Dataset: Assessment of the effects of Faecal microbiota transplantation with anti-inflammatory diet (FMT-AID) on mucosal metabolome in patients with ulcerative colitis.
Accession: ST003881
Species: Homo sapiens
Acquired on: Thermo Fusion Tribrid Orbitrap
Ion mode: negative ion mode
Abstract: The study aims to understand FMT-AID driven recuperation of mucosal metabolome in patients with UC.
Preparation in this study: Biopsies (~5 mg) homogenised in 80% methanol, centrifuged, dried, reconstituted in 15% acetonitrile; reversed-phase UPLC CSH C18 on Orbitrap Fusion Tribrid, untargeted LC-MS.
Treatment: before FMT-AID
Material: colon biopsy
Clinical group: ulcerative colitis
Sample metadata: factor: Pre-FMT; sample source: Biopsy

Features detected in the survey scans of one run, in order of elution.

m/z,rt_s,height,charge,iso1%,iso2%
379.0385,131,9.2e4,-,-,-
271.0580,131,4.9e4,-,-,-
367.9286,131,3.0e4,-,-,-
113.0244,131,3.0e4,-,-,-
280.9899,131,2.8e4,-,-,-
591.1118,131,2.3e4,-,-,-
350.0661,131,2.0e4,-,-,-
306.0752,131,1.9e4,-,-,-
276.9297,131,1.5e4,-,-,-
473.0756,133,2.2e5,1,10,-
304.1164,133,2.3e4,-,-,-
177.0215,133,2.1e4,-,-,-
245.1148,135,5.1e4,-,-,-
191.9465,135,4.3e4,-,-,-
163.0250,135,1.8e4,-,-,-
374.1218,136,1.4e5,-,-,-
443.0147,136,7.9e4,-,-,-
231.0205,136,4.8e4,-,-,-
260.0461,136,4.7e4,-,-,-
373.0318,136,4.1e4,-,-,-
316.1101,136,3.6e4,-,-,-
162.0774,136,2.5e4,-,-,-
319.0370,136,2.3e4,-,-,-
284.0266,136,2.3e4,-,-,-
522.9968,136,2.1e4,-,-,-
355.0758,136,1.9e4,-,-,-
378.0354,136,1.8e4,-,-,-
433.0913,136,1.7e4,-,-,-
178.0374,136,1.5e4,-,-,-
228.0647,136,1.5e4,-,-,-
360.1002,138,2.6e5,1,7,-
363.1085,138,2.4e5,1,13,38
491.1953,138,1.8e5,1,21,-
412.0623,138,1.5e5,1,14,-
164.9571,138,1.2e5,-,-,-
474.0933,138,8.5e4,1,16,-
412.0717,138,6.4e4,-,-,-
161.9358,138,5.5e4,-,-,-
161.9138,138,5.2e4,-,-,-
428.0879,138,4.5e4,-,-,-
